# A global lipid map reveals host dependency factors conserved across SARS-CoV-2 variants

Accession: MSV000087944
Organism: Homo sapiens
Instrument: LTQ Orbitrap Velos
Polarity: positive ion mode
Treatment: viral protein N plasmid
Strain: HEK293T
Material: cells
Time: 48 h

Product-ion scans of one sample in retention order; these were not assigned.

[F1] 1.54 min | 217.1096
199.129 / 100%, 155.084 / 52%, 173.171 / 13%, 143.086 / 10%, 175.986 / 9%, 111.143 / 3%, 158.025 / 3%

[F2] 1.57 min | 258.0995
258.097 / 100%, 197.084 / 2%, 212.097 / 2%, 109.104 / 2%, 198.981 / 2%, 175.054 / 2%

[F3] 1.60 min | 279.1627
153.057 / 100%, 184.777 / 94%, 220.973 / 85%, 207.102 / 83%

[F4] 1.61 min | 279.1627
205.190 / 100%, 149.042 / 34%, 179.840 / 29%, 161.198 / 12%, 204.057 / 8%, 221.226 / 8%, 262.279 / 7%, 243.155 / 7%, 133.103 / 5%, 153.188 / 5%

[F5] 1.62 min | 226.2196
150.127 / 100%, 180.139 / 47%, 194.102 / 41%, 128.857 / 40%, 155.136 / 40%, 209.261 / 28%, 138.151 / 23%, 192.165 / 22%, 193.219 / 19%, 108.092 / 15%

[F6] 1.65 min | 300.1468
268.240 / 100%, 283.254 / 85%, 282.227 / 67%, 212.146 / 13%, 241.249 / 10%, 82.090 / 7%, 230.279 / 5%, 254.195 / 4%, 130.904 / 4%, 227.998 / 4%

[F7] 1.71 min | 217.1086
199.173 / 100%, 155.122 / 84%, 173.215 / 42%, 157.139 / 6%, 111.139 / 1%

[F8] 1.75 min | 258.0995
258.098 / 100%, 92.926 / 2%, 231.162 / 2%, 125.109 / 1%, 139.877 / 1%

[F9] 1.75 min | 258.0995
241.220 / 100%, 199.197 / 81%, 89.113 / 17%, 142.104 / 9%, 174.214 / 7%, 158.115 / 6%

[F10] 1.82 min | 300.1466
282.318 / 100%, 283.184 / 96%, 268.274 / 80%, 256.324 / 20%, 141.160 / 13%, 230.130 / 12%, 243.218 / 7%, 149.150 / 7%, 213.169 / 6%, 111.002 / 4%

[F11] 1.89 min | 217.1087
173.196 / 100%, 199.176 / 80%, 155.124 / 71%, 157.044 / 26%, 111.093 / 14%, 158.110 / 13%, 143.174 / 6%, 82.932 / 4%, 129.118 / 3%, 100.918 / 2%

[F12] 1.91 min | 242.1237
224.267 / 100%, 225.278 / 85%, 207.254 / 38%, 182.210 / 33%, 156.194 / 29%, 195.149 / 24%, 214.264 / 23%, 196.240 / 14%, 201.052 / 12%, 150.110 / 8%

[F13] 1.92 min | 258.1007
258.097 / 100%, 221.069 / 3%, 109.105 / 3%, 223.968 / 2%, 154.918 / 2%, 208.110 / 2%, 124.984 / 2%, 226.859 / 2%, 138.909 / 2%, 147.145 / 2%

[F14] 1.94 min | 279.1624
205.147 / 100%, 261.268 / 99%, 149.040 / 37%, 193.105 / 26%, 119.090 / 24%, 243.307 / 24%, 170.817 / 16%, 123.024 / 13%, 191.070 / 12%, 220.969 / 12%

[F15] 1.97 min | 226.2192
193.106 / 100%, 167.188 / 87%, 208.218 / 79%, 209.254 / 45%, 168.172 / 33%, 152.189 / 29%, 187.099 / 24%, 180.126 / 15%, 138.129 / 12%, 136.181 / 2%

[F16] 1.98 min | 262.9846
245.191 / 100%, 105.029 / 92%, 137.171 / 47%, 181.163 / 43%, 121.100 / 27%, 203.255 / 14%, 222.094 / 11%, 165.020 / 5%

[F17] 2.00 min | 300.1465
282.294 / 100%, 283.277 / 95%, 269.319 / 50%, 241.061 / 27%, 240.219 / 20%, 185.177 / 16%, 259.758 / 12%, 85.087 / 10%, 112.138 / 9%, 227.194 / 9%

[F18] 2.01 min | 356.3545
119.083 / 100%, 268.151 / 75%, 177.125 / 73%, 330.981 / 72%, 251.167 / 70%, 195.172 / 67%, 310.336 / 58%, 265.319 / 51%, 297.351 / 46%, 292.991 / 44%

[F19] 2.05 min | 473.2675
266.335 / 100%, 357.229 / 96%, 297.275 / 74%, 413.196 / 65%, 391.121 / 56%, 381.240 / 55%, 455.319 / 53%, 128.047 / 49%, 415.388 / 44%, 399.189 / 42%

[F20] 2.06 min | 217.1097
199.094 / 100%, 155.114 / 80%, 173.174 / 42%, 181.188 / 10%, 158.108 / 8%, 83.076 / 4%, 119.114 / 4%, 89.080 / 2%

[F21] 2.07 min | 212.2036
86.069 / 100%, 72.087 / 61%, 140.135 / 39%, 194.233 / 28%, 126.125 / 25%, 136.089 / 19%, 153.188 / 15%, 179.209 / 14%, 141.167 / 14%, 150.168 / 13%

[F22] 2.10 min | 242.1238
242.122 / 100%, 224.165 / 2%, 158.981 / 1%, 119.860 / 1%, 167.147 / 1%

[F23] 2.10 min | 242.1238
225.284 / 100%, 224.124 / 46%, 174.195 / 16%, 158.038 / 13%, 201.100 / 11%, 88.003 / 8%, 184.226 / 5%, 111.114 / 4%

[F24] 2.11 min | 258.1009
258.097 / 100%, 111.842 / 2%, 97.869 / 2%, 110.953 / 2%, 118.096 / 2%

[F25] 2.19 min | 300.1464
268.232 / 100%, 283.159 / 84%, 282.225 / 43%, 270.025 / 19%, 269.296 / 18%, 271.271 / 11%, 284.211 / 9%, 182.075 / 8%, 272.215 / 7%, 150.139 / 5%

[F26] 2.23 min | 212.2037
72.015 / 100%, 194.194 / 65%, 152.123 / 33%, 195.182 / 27%, 184.156 / 20%, 138.144 / 20%, 179.097 / 17%, 122.151 / 13%, 126.072 / 10%, 140.976 / 9%

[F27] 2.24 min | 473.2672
456.222 / 100%, 455.414 / 54%, 415.063 / 19%, 242.825 / 12%, 319.194 / 11%, 346.757 / 8%, 357.133 / 8%, 278.136 / 8%, 454.450 / 8%, 235.035 / 8%

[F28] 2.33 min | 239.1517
133.045 / 100%, 89.093 / 37%, 177.105 / 23%, 151.009 / 15%, 221.152 / 7%, 195.162 / 7%, 193.100 / 2%, 211.271 / 2%, 179.110 / 1%

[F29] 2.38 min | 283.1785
133.087 / 100%, 283.176 / 33%, 177.113 / 25%, 239.150 / 8%, 195.123 / 6%, 241.099 / 4%, 164.921 / 3%, 131.927 / 1%, 110.842 / 1%, 219.950 / 1%

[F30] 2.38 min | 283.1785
177.088 / 100%, 133.049 / 87%, 265.134 / 23%, 239.079 / 16%, 195.210 / 14%, 221.108 / 8%, 240.298 / 3%, 247.291 / 1%, 151.088 / 1%

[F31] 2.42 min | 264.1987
172.141 / 100%, 247.237 / 48%, 246.233 / 46%, 188.157 / 39%, 180.210 / 28%, 178.172 / 21%, 229.222 / 19%, 132.125 / 17%, 100.123 / 16%, 233.265 / 16%

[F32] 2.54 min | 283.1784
133.081 / 100%, 177.120 / 81%, 265.254 / 15%, 195.104 / 12%, 239.180 / 11%, 221.191 / 5%, 175.187 / 3%, 151.165 / 1%, 223.191 / 1%, 248.225 / 1%

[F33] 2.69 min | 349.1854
349.188 / 100%, 331.155 / 5%, 256.228 / 4%, 91.055 / 4%, 257.103 / 2%, 133.052 / 1%, 253.010 / 1%, 132.049 / 1%, 243.103 / 1%, 144.869 / 1%

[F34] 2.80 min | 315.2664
254.213 / 100%, 315.266 / 43%, 242.066 / 1%, 143.811 / 1%, 99.953 / 1%

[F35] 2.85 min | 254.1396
236.295 / 100%, 222.263 / 59%, 184.221 / 32%, 148.117 / 30%, 147.139 / 15%, 136.144 / 14%, 141.110 / 12%, 196.171 / 8%, 123.163 / 5%, 212.117 / 4%

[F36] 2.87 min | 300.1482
283.269 / 100%, 242.183 / 8%, 123.100 / 7%, 226.204 / 6%, 247.274 / 5%, 254.269 / 4%, 281.259 / 4%, 229.269 / 4%, 153.145 / 4%, 182.166 / 3%

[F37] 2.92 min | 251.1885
116.996 / 100%, 175.042 / 79%, 233.217 / 29%, 195.117 / 21%, 219.169 / 20%, 129.071 / 18%, 133.119 / 18%, 141.144 / 11%, 121.152 / 8%, 203.100 / 7%

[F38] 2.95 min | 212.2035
136.142 / 100%, 142.167 / 53%, 195.230 / 49%, 127.149 / 29%, 179.162 / 27%, 152.135 / 23%, 129.972 / 16%, 85.084 / 14%, 166.169 / 11%, 138.128 / 8%

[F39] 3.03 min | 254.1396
236.210 / 100%, 195.227 / 79%, 211.257 / 26%, 150.158 / 25%, 162.059 / 25%, 177.157 / 22%, 208.251 / 18%, 108.066 / 15%, 209.161 / 11%, 190.161 / 10%

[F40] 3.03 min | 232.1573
107.096 / 100%, 170.113 / 24%, 172.063 / 3%

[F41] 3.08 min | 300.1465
282.265 / 100%, 268.282 / 99%, 254.315 / 91%, 283.278 / 81%, 215.034 / 17%, 194.159 / 16%, 208.200 / 15%, 281.172 / 14%, 226.247 / 11%, 200.169 / 7%

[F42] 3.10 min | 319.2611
301.349 / 100%, 145.007 / 52%, 237.145 / 49%, 261.188 / 36%, 136.011 / 27%, 225.264 / 26%, 256.323 / 22%, 125.138 / 19%, 300.142 / 19%, 263.133 / 12%

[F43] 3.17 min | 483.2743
425.101 / 100%, 447.198 / 48%, 465.228 / 12%, 148.085 / 11%, 466.485 / 11%, 297.252 / 8%, 407.260 / 8%, 354.721 / 7%, 423.146 / 7%, 467.167 / 7%

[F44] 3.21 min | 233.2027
176.105 / 100%, 107.142 / 79%, 112.127 / 63%, 215.167 / 51%, 89.115 / 31%, 196.991 / 23%, 150.901 / 17%, 174.116 / 14%, 95.055 / 9%, 173.019 / 6%

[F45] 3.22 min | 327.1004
251.024 / 100%, 245.148 / 25%, 253.283 / 18%, 309.313 / 17%, 235.032 / 16%, 299.297 / 11%, 174.889 / 10%, 221.057 / 10%, 310.209 / 8%, 285.317 / 8%

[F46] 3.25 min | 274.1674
172.180 / 100%, 129.128 / 17%, 242.194 / 13%, 196.073 / 6%, 59.972 / 3%

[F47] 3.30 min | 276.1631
218.209 / 100%, 216.050 / 26%, 234.240 / 22%, 179.083 / 15%, 259.250 / 14%, 239.163 / 13%, 257.275 / 11%, 249.088 / 8%, 201.173 / 7%, 221.018 / 7%

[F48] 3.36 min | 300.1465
300.146 / 100%, 194.010 / 11%, 254.213 / 6%, 268.265 / 4%, 255.216 / 2%, 133.065 / 1%, 239.220 / 1%, 269.268 / 1%, 225.146 / 1%, 207.008 / 1%

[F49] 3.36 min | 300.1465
268.310 / 100%, 254.304 / 89%, 282.305 / 85%, 283.235 / 75%, 194.089 / 46%, 238.257 / 27%, 269.229 / 27%, 98.018 / 16%, 195.168 / 11%, 257.274 / 11%

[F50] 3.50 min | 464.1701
447.322 / 100%, 446.403 / 16%, 366.345 / 13%, 210.165 / 7%, 119.070 / 6%, 432.244 / 6%, 272.303 / 6%, 386.169 / 5%, 108.147 / 4%, 382.371 / 4%

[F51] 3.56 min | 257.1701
175.133 / 100%, 239.239 / 20%, 156.046 / 14%, 195.101 / 10%, 183.156 / 9%, 147.141 / 9%, 142.064 / 7%, 158.102 / 7%, 125.144 / 6%, 74.088 / 5%

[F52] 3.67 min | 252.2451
207.243 / 100%, 125.088 / 10%, 234.111 / 5%, 210.045 / 5%, 192.927 / 4%, 71.047 / 4%, 211.211 / 3%, 112.006 / 3%, 164.199 / 1%

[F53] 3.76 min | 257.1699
257.170 / 100%, 175.092 / 3%, 142.160 / 1%, 92.872 / 1%

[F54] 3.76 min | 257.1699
239.273 / 100%, 197.118 / 34%, 201.245 / 30%, 142.920 / 24%, 221.055 / 19%, 151.179 / 14%, 186.180 / 14%, 171.075 / 12%, 116.129 / 12%, 175.092 / 10%

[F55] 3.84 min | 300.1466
283.248 / 100%, 281.300 / 67%, 282.314 / 47%, 254.289 / 25%, 243.116 / 24%, 241.299 / 24%, 226.286 / 14%, 265.003 / 13%, 238.248 / 12%, 263.266 / 11%

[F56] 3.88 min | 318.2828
226.225 / 100%, 257.260 / 77%, 183.142 / 47%, 256.193 / 26%, 91.064 / 12%, 272.169 / 8%, 291.170 / 8%, 113.130 / 6%, 258.228 / 3%, 121.069 / 3%

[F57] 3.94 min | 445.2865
387.335 / 100%, 429.165 / 61%, 428.161 / 51%, 281.294 / 18%, 426.699 / 18%, 362.955 / 17%, 325.230 / 16%, 339.264 / 16%, 437.277 / 12%, 413.354 / 8%

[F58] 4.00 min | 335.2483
274.195 / 100%, 238.218 / 90%, 335.248 / 26%, 299.273 / 4%, 193.129 / 1%, 282.265 / 1%, 169.833 / 1%, 235.004 / 1%, 140.058 / 1%, 99.079 / 1%

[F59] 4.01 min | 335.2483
274.239 / 100%, 299.263 / 19%, 238.270 / 13%

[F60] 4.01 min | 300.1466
300.147 / 100%, 268.265 / 4%, 217.102 / 3%, 239.220 / 2%, 269.266 / 1%, 282.281 / 1%, 283.923 / 1%, 239.161 / 1%, 221.271 / 1%, 133.065 / 1%
